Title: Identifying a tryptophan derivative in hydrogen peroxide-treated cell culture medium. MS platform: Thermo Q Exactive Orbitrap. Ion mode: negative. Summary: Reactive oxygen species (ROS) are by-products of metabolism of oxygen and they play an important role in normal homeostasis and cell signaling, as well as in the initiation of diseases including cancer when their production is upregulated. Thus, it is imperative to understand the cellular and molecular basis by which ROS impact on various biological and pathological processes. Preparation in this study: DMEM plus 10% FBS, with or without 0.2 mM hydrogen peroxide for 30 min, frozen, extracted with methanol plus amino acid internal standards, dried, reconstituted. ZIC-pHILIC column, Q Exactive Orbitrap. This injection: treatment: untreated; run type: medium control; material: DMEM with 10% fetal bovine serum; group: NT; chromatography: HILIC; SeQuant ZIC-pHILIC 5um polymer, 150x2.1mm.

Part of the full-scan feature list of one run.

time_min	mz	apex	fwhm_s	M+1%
8.07	225.0642	1.6e5	19	11
8.07	171.0669	1.3e5	5	-
8.07	161.0461	6.0e4	12	-
8.07	194.0494	4.4e4	18	-
8.07	146.0135	3.3e4	16	-
8.07	116.0495	3.1e4	16	-
8.07	374.1159	2.3e4	13	-
8.07	239.1398	2.1e4	46	-
8.10	265.0571	3.7e4	25	-
8.12	126.9039	1.5e5	5	-
8.14	106.0601	4.2e4	14	-
8.14	185.0213	2.3e4	19	-
8.16	124.9903	7.3e4	17	-
8.16	94.9966	6.1e4	17	-
8.18	171.0655	1.4e5	20	-
8.18	127.0754	3.7e4	26	-
8.18	102.0186	2.6e4	23	-
8.20	215.0226	2.5e4	16	-
8.23	283.0784	7.9e4	17	-
8.23	224.8031	2.6e4	20	-
8.25	300.8703	3.3e4	15	-
8.25	103.0138	2.3e4	18	-
8.27	215.8372	9.3e4	15	-
8.27	166.9565	5.3e4	83	-
8.27	217.8355	4.0e4	15	-
8.27	316.7393	2.4e4	14	-
8.29	256.0592	2.7e4	16	-
8.29	188.9047	2.3e4	15	-
8.32	157.0511	1.7e5	16	6
8.32	189.0775	7.1e4	14	-
8.32	106.0599	6.3e4	6	-
8.32	161.0461	4.9e4	16	-
8.32	185.0827	2.8e4	11	-
8.32	143.0354	2.3e4	19	-
8.34	121.0509	1.9e5	6	-
8.34	158.0216	4.9e4	20	-
8.36	157.0246	3.3e4	20	-
8.39	232.0646	5.5e4	45	-
8.39	151.0252	2.7e4	17	-
8.39	250.0365	2.3e4	79	-
8.41	156.9421	8.4e4	58	-
8.41	185.0825	2.7e4	31	-
8.41	203.0933	2.7e4	50	-
8.45	140.9646	7.7e4	51	-
8.45	358.8806	2.5e4	57	-
8.48	144.9745	1.1e5	423	-
8.48	188.9386	6.4e4	62	-
8.48	91.0389	5.1e4	14	-
8.48	228.9315	3.7e4	49	-
8.48	243.0620	3.1e4	15	-
8.48	219.0982	2.2e4	28	-
8.50	174.9540	1.7e5	111	-
8.50	180.9573	5.6e4	32	-
8.50	134.9595	4.8e4	35	-
8.50	155.9460	4.5e4	108	-
8.50	286.9121	4.3e4	37	-
8.50	152.9702	3.6e4	37	-
8.50	311.9018	2.1e4	28	-
8.50	288.9091	2.1e4	28	-
8.52	94.9961	8.0e4	14	-
8.52	187.0968	6.6e4	14	-
8.52	180.0328	6.3e4	18	-
8.52	116.9585	4.2e4	346	-
8.52	150.9371	2.8e4	60	-
8.52	172.9982	2.7e4	29	-
8.52	160.9485	2.4e4	336	-
8.52	244.0591	2.4e4	15	-
8.55	208.9341	1.8e5	50	-
8.55	210.9311	6.6e4	51	-
8.55	292.8916	5.6e4	34	-
8.55	234.9320	3.8e4	55	-
8.57	74.9927	1.8e5	90	-
8.57	157.0511	7.5e4	10	-
8.57	170.9961	7.3e4	122	-
8.57	152.9949	5.9e4	22	-
8.57	222.9145	3.6e4	34	-
8.57	204.9127	2.2e4	65	-
8.59	91.0389	5.1e4	23	-
8.59	156.9541	4.6e4	49	-
8.59	174.9613	3.5e4	68	-
8.59	172.9992	2.4e4	8	-
8.61	310.9021	1.1e5	34	-
8.61	134.9721	1.1e5	64	-
8.61	122.9665	6.3e4	83	-
8.61	172.9155	3.0e4	14	-
8.64	194.9392	1.4e5	65	-
8.64	162.9592	7.4e4	60	-
8.64	93.0179	4.7e4	62	-
8.66	131.0352	2.0e5	6	-
8.66	171.0669	1.1e5	32	-
8.66	157.0511	1.0e5	10	13
8.66	189.0776	6.9e4	38	-
8.66	149.0459	6.8e4	15	-
8.66	161.0461	3.7e4	14	-
8.66	184.0622	2.9e4	14	-
8.66	172.9167	2.5e4	17	-
8.68	298.9136	2.5e4	72	-
8.77	233.0776	2.2e4	17	-
8.80	157.0510	1.3e5	5	-
8.80	149.0460	6.4e4	31	-
